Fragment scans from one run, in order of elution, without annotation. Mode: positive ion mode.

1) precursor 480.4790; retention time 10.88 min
137.1178  57
207.0315  51
211.0418  54
242.2802  50
243.9462  63
266.0918  54
357.1479  73
372.8395  73
438.4414  51
441.2919  40
442.3000  43
446.2841  76
465.4520  59
477.2939  53
478.2760  81
478.3122  63
478.4922  100

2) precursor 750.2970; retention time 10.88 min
226.9516  9
296.8837  9
304.1653  11
320.8617  10
346.2816  9
377.0700  10
474.9095  10
494.5606  12
495.5689  16
522.5958  15
551.2766  10
570.3786  10
617.3860  10
651.4941  12
679.4367  9
693.3452  12
695.3437  10
706.2939  10
709.3787  84
710.3779  77
711.3771  100
712.3845  21
713.3862  15
746.4193  15
746.8466  23
747.5002  12
747.8469  19
748.4085  9

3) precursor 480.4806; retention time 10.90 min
76.0156  57
127.1499  58
181.0827  53
216.9250  51
222.8735  51
226.9456  64
343.1281  47
361.1390  51
388.9210  46
421.1473  47
433.3666  63
439.2728  51
441.2995  100
473.2823  50
476.8560  53
477.2428  76
478.4093  37

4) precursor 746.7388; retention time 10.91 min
141.9507  7
142.0906  7
142.9386  9
146.1273  9
184.8886  10
200.9516  10
203.0491  8
226.9540  20
297.8319  8
311.9299  7
332.1633  7
340.9055  8
430.9118  8
450.2840  7
467.3188  7
494.5688  10
495.2903  13
524.3774  7
524.6144  7
608.8894  7
629.8358  7
677.4068  7
709.3818  100
710.3884  17
711.3792  9
743.5423  10
744.7163  8
744.8105  11

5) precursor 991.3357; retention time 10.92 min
158.9669  68
226.9529  100
265.9727  56
293.0369  62
294.9459  56
308.9638  52
325.0251  54
357.1455  53
420.8900  53
430.9178  56
438.5181  59
455.3084  65
456.3123  56
494.5612  82
495.5840  70
522.6010  96
555.4862  54
566.8906  58
621.4840  52
636.4466  65
786.8354  54
855.8359  73
918.6026  65
923.8265  59
947.5127  95
949.5411  75
960.7579  56
973.6232  54

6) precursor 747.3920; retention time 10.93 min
123.1234  10
132.9931  10
164.9246  10
176.9217  10
197.1273  8
283.1015  9
314.2077  9
325.0574  9
337.8921  10
388.8503  9
446.8871  9
489.1747  9
494.2787  9
494.5693  10
495.3033  24
508.6899  9
575.4244  8
579.8624  8
609.1004  10
669.7955  12
702.5945  9
709.3804  100
709.5261  9
710.3820  46
711.3882  22
743.5217  9
745.5416  16
745.8295  12

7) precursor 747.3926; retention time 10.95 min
137.1362  8
189.0885  6
200.9568  6
205.1515  6
226.9497  12
232.9345  6
243.0888  9
243.1819  8
276.0005  6
285.2668  9
295.9445  6
332.1867  7
359.2600  7
399.4825  6
426.1249  6
492.3413  7
494.5643  6
494.6000  9
495.2957  16
495.5657  6
537.3116  6
693.3513  7
694.3397  7
709.3777  100
710.3801  22
711.3817  37
745.4322  9
745.5538  12

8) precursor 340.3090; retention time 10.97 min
116.1092  63
170.1920  63
171.9983  63
184.8984  69
205.0747  79
206.0760  59
209.1668  51
338.2050  54
338.3424  100

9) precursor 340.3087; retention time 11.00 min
97.1041  55
179.1057  69
198.8116  45
203.9308  47
231.0737  50
267.2547  47
270.9792  55
273.1650  73
293.8807  64
303.2979  50
321.3105  59
322.3171  47
338.1025  100
338.3331  67

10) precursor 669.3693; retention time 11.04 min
66.0124  44
131.0852  49
146.1141  40
158.9817  42
164.9245  41
224.9798  51
226.9467  100
232.9066  75
254.9597  40
301.1732  38
317.1679  44
362.9227  45
393.1911  46
430.9147  35
538.5935  36
561.3784  38
588.5051  51
602.1717  37
602.5570  59
623.5743  39
631.9299  42
640.4518  43
666.4370  78
666.9749  99
667.4327  50
667.4816  84
667.6704  39
667.8453  48

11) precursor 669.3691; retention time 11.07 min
137.1080  29
142.9423  58
173.1534  49
210.9255  52
226.9491  100
245.2868  61
271.1196  31
275.2502  28
283.2554  41
294.9406  44
301.2321  36
311.2906  26
354.8304  28
362.9284  40
435.1424  26
441.2862  30
498.9056  35
504.9639  27
574.1468  26
629.5267  26
661.9197  40
665.4080  28
666.4285  99
666.6248  46
666.9959  45
667.4219  43
667.5051  40
667.5490  45

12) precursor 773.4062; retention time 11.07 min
142.9399  23
226.8851  30
226.9520  87
227.9550  20
294.9386  35
362.9185  24
362.9765  24
418.6612  20
430.9109  27
493.2744  38
494.2838  68
494.5595  32
498.8970  51
521.3048  30
522.5977  58
566.8793  100
571.3444  28
591.4876  24
598.1895  21
634.4080  81
637.4257  25
702.4134  23
769.5576  23
770.3834  28
770.5671  34
771.3766  26
771.5025  50
771.5836  31

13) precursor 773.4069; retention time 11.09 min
164.9194  18
226.9513  100
243.0828  19
309.2482  16
362.9290  24
430.9163  59
493.2755  50
494.2771  16
494.5640  25
495.2932  22
498.8994  26
499.9027  17
500.9042  15
521.3145  15
522.3139  24
522.5968  22
523.6016  30
566.8874  15
634.4078  53
634.8817  38
635.4158  33
702.8635  15
718.2256  18
770.3858  19
770.4822  20
770.8499  15
771.3820  40
771.4947  20

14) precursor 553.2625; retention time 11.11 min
101.1048  3
142.9411  3
168.1416  4
214.8471  3
268.2922  3
298.3511  4
362.9337  3
366.8144  3
385.1693  3
397.8916  3
407.7637  4
441.2160  13
442.2146  5
480.4079  4
497.2770  100
497.8514  3
498.2821  32
499.2802  8
499.3577  3
515.3034  3
533.2996  3
550.0448  3
550.4913  4
550.6276  19
550.7123  3
551.0253  3
551.3510  4
551.6292  19

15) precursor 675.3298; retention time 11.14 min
142.9375  56
164.9201  100
188.0980  33
224.2361  37
226.9513  44
232.9122  68
274.2196  29
281.1828  30
331.2276  35
362.9857  35
407.2121  29
438.4981  29
440.1891  35
456.2555  32
533.4863  31
547.4142  29
588.4648  35
607.4487  30
634.4029  84
635.4111  71
640.4504  33
640.9304  37
672.5224  53
672.5930  32
672.9268  31
673.3962  39
673.4475  31
673.5531  53

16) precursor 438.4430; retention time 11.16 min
77.9190  65
146.0146  74
177.0490  72
180.1095  54
184.2048  60
184.8941  65
187.2310  85
208.0872  54
214.2475  100
215.8537  71
263.1341  61
301.0023  75
301.1749  56
301.2135  64
304.2526  51
305.1626  62
321.8697  64
354.2099  56
354.9443  61
363.6719  56
363.9300  50
368.9502  54
371.1595  87
377.2944  50
396.1693  67
403.4422  51
407.2158  62
435.3511  61

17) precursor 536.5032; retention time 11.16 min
60.0579  34
107.9634  30
142.9410  53
192.0481  38
200.9531  35
210.0090  30
226.9466  30
227.9579  31
253.1378  32
267.1224  31
267.2084  49
268.2911  34
282.3215  44
284.2943  100
284.3241  33
285.3016  34
314.9799  29
319.7938  35
487.9366  33
492.5587  57
503.4771  30
504.8398  35
507.8127  34
533.8214  32
533.8633  32
534.1571  40
534.4989  78
534.5714  65

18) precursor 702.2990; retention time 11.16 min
90.9739  9
119.0863  8
148.9287  11
158.9638  49
226.9526  37
227.9538  15
228.9473  11
262.9275  9
284.2908  8
303.2088  10
351.6717  8
362.9229  29
430.9122  38
498.9043  19
546.7483  11
566.8790  26
569.4784  11
620.9250  8
634.4069  100
635.4077  35
636.4224  26
664.9699  9
669.4703  36
669.9576  9
698.5013  8
698.9747  15
699.4851  9
699.9848  8

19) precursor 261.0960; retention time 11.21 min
86.0899  41
94.1151  40
178.9927  35
241.1460  34
243.7454  43
257.0950  37
258.1571  40
258.2769  94
259.0222  36
259.0769  49
259.1378  100
259.1666  39
259.2852  46

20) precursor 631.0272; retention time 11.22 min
158.9656  54
214.1618  34
215.0684  20
226.9524  99
243.1711  20
288.9163  23
351.2098  27
362.9242  100
374.2402  23
394.2027  31
418.3457  22
430.9174  29
493.1289  27
498.9096  36
501.1412  24
542.7043  23
566.8889  31
584.3491  20
598.9022  20
599.3552  23
610.3412  23
627.6079  22
628.1115  27
628.5482  21
628.5914  32
628.8939  23
629.2551  29
629.4706  26

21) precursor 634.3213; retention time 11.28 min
90.9930  11
142.9369  11
158.9631  39
226.9503  100
227.9553  12
278.3076  11
295.9461  11
327.0009  11
361.1785  13
362.9248  62
366.2536  15
394.2050  26
430.9139  47
430.9622  13
431.9109  19
482.5267  21
483.5361  13
498.2989  15
498.8971  17
499.9081  12
536.5831  12
550.2676  13
566.8801  12
598.4202  12
618.4347  13
631.1422  16
632.4005  16
632.8179  11

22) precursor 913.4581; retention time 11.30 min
158.9621  34
226.9521  100
270.3229  27
335.1909  33
353.8327  26
362.9176  28
363.3087  30
430.9093  29
433.3411  27
438.5049  29
439.5094  25
494.5592  45
495.2880  25
522.5894  37
523.5987  26
585.4949  28
631.3427  25
657.3570  41
659.3616  40
660.3555  39
676.8463  27
749.5431  37
752.5477  27
909.6530  50
910.6651  66
910.7371  27
911.5759  59
911.6457  40

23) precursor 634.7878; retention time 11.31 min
90.9798  13
158.9610  33
159.9661  14
200.0947  14
226.9501  100
227.9585  15
235.1341  14
254.8573  13
310.3120  14
323.2233  13
362.9253  63
378.2661  17
379.1877  15
380.2074  13
392.3262  13
394.2011  38
396.2160  19
430.9140  30
431.9256  14
438.2217  19
536.5756  27
554.3833  15
568.6034  15
569.3090  13
598.4500  14
631.4164  13
631.4890  14
631.5745  22

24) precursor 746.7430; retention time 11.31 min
158.9611  27
226.9472  46
237.2165  32
331.1848  33
386.2255  26
431.9091  29
435.3482  28
440.2401  32
472.9055  26
494.5627  78
522.5915  26
563.4340  34
592.8119  27
597.3600  28
608.8630  26
659.4212  28
678.4351  36
678.5401  28
680.4453  36
682.4590  32
693.3401  28
699.9680  28
705.4378  33
709.3717  100
710.3834  46
743.5294  41
743.5665  30
743.7960  34

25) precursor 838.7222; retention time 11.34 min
159.9689  10
164.9230  12
200.9516  10
214.1507  10
226.9511  100
227.9523  11
294.2138  12
299.2110  11
342.2039  10
388.2542  12
404.9119  10
566.8865  19
581.2396  13
582.2407  13
583.2734  10
634.4040  14
634.8875  20
636.4033  16
648.4619  10
702.8647  38
704.4398  11
705.4034  12
709.0742  10
767.4747  11
770.8483  12
835.4530  20
836.4652  15
836.5479  10

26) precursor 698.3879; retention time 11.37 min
173.1536  20
226.9536  100
239.2386  18
264.0601  22
311.2948  41
312.2950  32
362.9273  26
369.2627  20
430.9173  49
444.2762  18
498.9049  26
522.5805  20
562.4784  24
564.2684  19
566.8887  32
598.4871  20
613.5148  18
630.4163  18
634.4078  30
634.8808  19
655.5826  20
669.4726  18
676.8031  29
694.9599  22
695.4924  32
696.0008  22
696.4934  34
696.6592  37

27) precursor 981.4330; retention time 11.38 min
90.8987  8
158.9644  9
164.9197  13
223.1306  8
226.9545  10
287.3036  8
297.9091  9
343.2292  8
391.2924  8
403.1176  8
420.3285  8
430.9096  11
502.4946  13
635.4022  8
647.5931  9
657.3415  15
659.3275  8
659.3740  14
666.8184  8
720.2741  13
773.5023  11
774.5441  8
866.6364  8
912.7029  8
913.5860  100
914.5931  29
915.5980  9
920.5982  8

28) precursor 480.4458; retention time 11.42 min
146.1166  26
202.2177  23
228.2348  48
242.9272  17
256.2632  100
257.2706  20
284.2941  31
294.2384  24
299.9143  22
322.2987  20
326.3407  18
356.3801  17
368.2077  19
371.1458  16
378.3102  21
392.8876  16
395.0400  21
398.2460  23
409.2850  20
423.3358  18
435.1423  19
437.8986  20
438.4608  30
439.4656  17
441.2987  38
478.0085  18
478.2875  34
478.5013  22

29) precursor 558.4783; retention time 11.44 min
226.9480  95
298.3519  57
311.3831  40
349.3457  60
352.9115  43
392.8915  46
420.8813  38
421.9123  49
430.9188  42
489.2549  41
516.3260  38
516.5155  61
519.1921  43
524.3553  50
525.3947  46
533.0115  41
541.2939  42
554.9196  41
555.4354  48
555.8398  100
556.4206  41
556.5504  37
556.8183  46

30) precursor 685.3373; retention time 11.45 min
115.1124  46
150.1268  39
185.1439  50
243.1764  54
256.2196  36
265.1861  40
278.1994  37
289.2458  46
330.2307  44
406.3997  38
413.2152  39
429.1157  46
440.2501  39
495.5689  37
522.6254  41
550.7558  39
567.4390  40
598.8953  40
603.0170  42
618.4078  86
619.4355  54
627.4912  38
647.3846  44
648.4265  38
681.4555  100
682.4629  48
683.4413  92
683.5534  50

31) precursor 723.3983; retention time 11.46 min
123.1159  22
139.0791  20
185.0403  19
185.1119  21
200.9577  18
214.1541  20
222.1179  18
235.1361  19
286.2048  20
311.2567  54
317.1717  18
447.3089  39
469.2760  24
470.2757  20
495.3341  20
497.2901  18
586.4953  18
651.4413  25
652.4293  25
653.4167  22
685.4327  100
686.4302  35
689.4293  24
700.5236  18
719.8126  54
720.5505  24
720.8048  20
721.4762  34

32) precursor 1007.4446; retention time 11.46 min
142.9447  10
158.9608  15
226.9505  31
227.9503  10
329.1107  9
347.1400  9
362.9244  23
425.2047  9
430.9042  9
430.9453  10
441.2527  11
469.3436  9
515.8966  9
522.6038  11
523.6041  26
543.5045  9
591.4343  9
604.3909  9
658.4482  9
665.4258  11
706.4344  9
836.3854  10
896.0878  9
939.5984  100
940.6036  64
941.5963  29
941.6467  10
1005.6529  13

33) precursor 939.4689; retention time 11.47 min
158.9655  33
214.1134  27
226.9500  94
243.9424  26
277.1352  25
294.9397  55
341.2559  29
362.9239  44
468.3657  27
494.5572  59
508.5833  27
522.6072  52
523.6171  34
634.8915  51
657.3675  30
659.3608  100
683.3613  54
684.3545  39
737.4958  27
777.5391  51
778.5597  26
799.5230  35
801.4673  25
869.5878  25
880.6567  25
935.6315  32
936.6816  27
937.5723  29

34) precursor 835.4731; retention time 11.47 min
158.9718  27
226.9516  100
231.1983  18
268.0584  19
270.9886  18
294.9420  24
354.2648  19
362.9282  27
417.4558  21
430.9088  34
458.2751  18
461.2873  21
500.9032  17
522.5929  18
566.8864  44
581.2354  47
583.2550  44
585.4540  23
634.8774  19
635.8861  18
636.4321  29
700.4238  17
702.8632  19
763.7440  20
766.5841  17
771.5228  17
822.2209  22
831.2892  18

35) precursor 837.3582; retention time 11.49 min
156.9938  11
158.9627  12
226.9531  70
233.1260  14
270.9833  21
294.9289  15
352.3691  13
362.9247  14
458.8639  12
469.3230  12
498.9027  16
566.8921  28
581.2405  50
582.2452  16
583.2517  54
584.2626  18
634.8994  17
636.4252  27
637.4103  15
649.4380  11
666.4645  17
702.8624  16
770.8776  15
773.4075  12
832.8748  12
834.9203  12
835.4630  49
835.5939  100

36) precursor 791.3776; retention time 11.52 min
130.1575  3
158.9668  3
181.0922  5
230.9979  4
263.1586  3
285.2476  7
312.2735  5
313.2682  3
391.2843  4
469.2730  14
495.2915  16
497.2978  4
498.9103  4
509.2658  6
519.4509  4
522.6041  4
587.5403  3
597.3434  4
623.7292  4
671.2752  4
689.3984  4
723.5010  100
723.6115  6
724.5054  50
725.5080  15
726.5256  7
745.4833  4
788.5340  4

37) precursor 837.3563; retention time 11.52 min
213.1683  11
226.9514  63
270.1900  14
270.9828  12
295.9511  11
301.2119  13
306.2050  13
329.0306  17
341.1641  13
345.0193  12
362.9267  28
363.9440  12
438.3237  11
566.8948  15
581.2358  49
582.2380  16
583.2544  32
584.2493  39
613.4847  13
614.5203  15
636.4241  18
702.8582  27
703.8580  11
772.3975  18
832.6555  12
834.6069  14
835.4672  100
835.5918  35

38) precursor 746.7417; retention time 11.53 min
104.8547  25
115.0356  33
163.1434  25
173.9924  25
185.0481  29
219.2067  29
226.9447  29
293.1713  28
329.1724  28
359.2635  36
379.9105  28
447.1620  25
455.2984  31
491.2975  28
494.5555  44
495.2922  100
496.2971  76
522.3801  28
522.5975  33
539.4211  26
540.9056  29
560.5120  26
680.4616  36
688.5157  25
709.3827  97
743.5911  36
744.5776  32
744.8226  26

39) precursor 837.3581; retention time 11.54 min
144.9861  21
158.9694  16
165.0603  15
171.1615  17
226.9534  55
270.9822  24
287.1485  14
320.1502  16
430.9235  46
456.1354  17
537.3760  15
554.3814  15
566.8979  21
581.2327  73
583.2484  67
584.2625  16
585.2424  20
634.8765  18
636.4222  24
636.4709  15
648.4490  15
702.8584  19
761.5630  20
770.5344  15
834.5542  21
835.4586  100
835.5903  29
835.7099  16

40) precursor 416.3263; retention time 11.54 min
156.1372  88
231.0645  88
275.0393  100
290.9509  79
349.1788  61
351.1969  81
356.3016  93
371.1654  63
374.3117  63
414.2931  61

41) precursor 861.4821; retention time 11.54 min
205.1885  8
226.9447  8
271.1002  8
273.1977  9
384.2278  9
495.2922  21
496.3006  9
522.5891  10
580.3526  8
583.2603  8
584.2673  8
597.3290  8
605.2408  10
606.2421  9
652.4378  8
707.2341  10
723.1553  8
723.5019  100
724.5083  52
725.5082  18
738.5505  8
825.1759  8
841.4580  9
857.6154  10
857.6837  19
859.4330  11
859.7142  11
861.4774  33

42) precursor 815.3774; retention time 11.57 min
204.1468  6
265.1089  6
351.2534  10
352.2607  6
363.2046  7
386.1886  6
495.2932  24
496.2907  12
525.3409  6
535.2765  10
555.2176  14
577.2595  7
583.2456  8
587.4614  8
589.4797  17
590.4752  8
659.5169  6
680.4450  7
749.5142  100
750.5192  38
751.5301  8
771.5027  7
811.4585  11
811.5394  6
812.4651  15
813.4651  15
813.5834  6
813.7797  6

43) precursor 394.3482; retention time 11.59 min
115.9678  78
124.9662  82
130.1592  90
149.0219  76
158.9636  69
198.1831  75
227.9561  69
259.1452  94
282.2796  69
284.2890  100
328.1798  80
361.2267  76
376.9680  71
391.2915  80
392.1579  84
392.2013  84

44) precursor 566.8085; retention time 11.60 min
90.9782  13
115.0738  9
158.9630  15
160.9698  9
189.0881  7
195.1360  7
219.2084  17
226.9498  14
237.2233  9
238.2199  9
254.2834  7
256.3117  11
268.2959  7
282.3154  12
311.2593  100
312.2589  45
362.9285  30
395.1267  7
430.9074  12
474.4306  8
492.5521  12
519.3185  8
520.5795  7
528.4539  7
547.4717  21
548.4753  12
563.3742  14
564.5323  7

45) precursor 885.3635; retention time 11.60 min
193.0818  5
219.2063  4
409.0069  5
482.8147  5
494.5683  11
495.2917  23
496.2917  6
523.5806  4
577.5076  4
615.5062  4
616.5137  5
629.2314  4
680.4495  7
681.4581  4
687.5699  4
715.6021  5
749.5142  100
750.5184  65
751.4344  5
751.5227  31
752.5217  7
799.8878  4
866.6462  4
881.6243  7
882.5673  6
883.5848  5
883.6575  4
883.7676  6

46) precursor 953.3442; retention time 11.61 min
158.9637  10
257.1444  7
281.0646  11
281.1347  6
299.0746  8
330.2167  9
383.3664  7
432.2215  7
475.4117  7
495.2886  8
535.2858  16
536.2904  12
558.5621  6
636.4107  6
708.4041  6
749.5194  100
750.5180  22
751.5195  13
756.4662  6
771.4947  9
772.5180  7
817.5115  7
840.5381  10
907.4655  20
908.4768  11
909.4758  9
950.6151  10
950.6624  9

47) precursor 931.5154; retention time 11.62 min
123.0079  72
155.0327  56
223.1336  59
243.1787  48
291.1760  73
307.2541  56
323.1105  58
363.9480  60
377.2664  51
395.4084  57
447.2716  57
474.9432  57
511.5587  60
520.5493  51
602.4121  54
662.4347  53
677.4711  49
700.5350  53
724.5219  77
725.5223  52
861.4864  56
861.5769  63
866.4958  58
870.0900  59
927.5678  100
927.7355  68
928.7301  62
929.7129  53

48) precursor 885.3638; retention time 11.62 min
152.0396  3
203.1159  3
291.1919  3
339.1898  3
378.3300  4
394.4159  3
440.1254  3
494.5647  11
495.2956  13
495.5696  3
497.3037  3
522.5972  3
599.4805  3
610.2711  3
657.6068  3
662.4940  4
728.5483  3
749.5173  100
749.6324  4
750.4475  4
750.5186  45
751.5234  9
752.5360  4
839.5059  3
874.6329  4
881.6310  3
882.5835  4
882.6278  4

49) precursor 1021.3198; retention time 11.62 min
211.2003  7
253.2316  7
297.0888  7
299.0641  6
479.2921  7
495.2947  14
496.3015  11
535.2922  12
536.2998  9
538.3913  7
597.2610  7
635.3018  8
637.4301  8
662.5452  8
715.5292  8
729.4133  7
748.3979  7
749.5178  100
750.5190  59
751.5241  18
767.6264  7
771.4949  18
772.5027  13
799.5743  7
830.4869  6
839.4955  9
975.4493  14
1016.7705  6

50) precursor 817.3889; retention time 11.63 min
311.2567  2
495.2952  18
496.2960  4
497.2986  2
749.5203  100
750.5220  47
751.5251  12
771.4996  6
815.5014  3

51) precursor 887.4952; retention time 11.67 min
121.0670  4
291.1885  4
319.2200  4
387.1704  4
388.3027  4
395.4124  4
448.3074  3
452.7758  4
487.2505  3
494.5691  5
495.2999  23
496.2980  9
498.2929  4
609.2668  4
747.2171  4
749.5172  100
749.5983  6
749.8193  3
750.5195  47
751.5233  14
752.5207  4
753.5180  5
882.7194  4
883.7010  4
884.6123  4
885.5684  3
885.6392  7
887.5001  5

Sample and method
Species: Cyanobacteria
Mass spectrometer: maXis
Preparation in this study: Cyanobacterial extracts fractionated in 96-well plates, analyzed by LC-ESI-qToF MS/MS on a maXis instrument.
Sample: method: LC-ESI-qToF MS/MS, maXis
Title: Cyanobacteria
Repository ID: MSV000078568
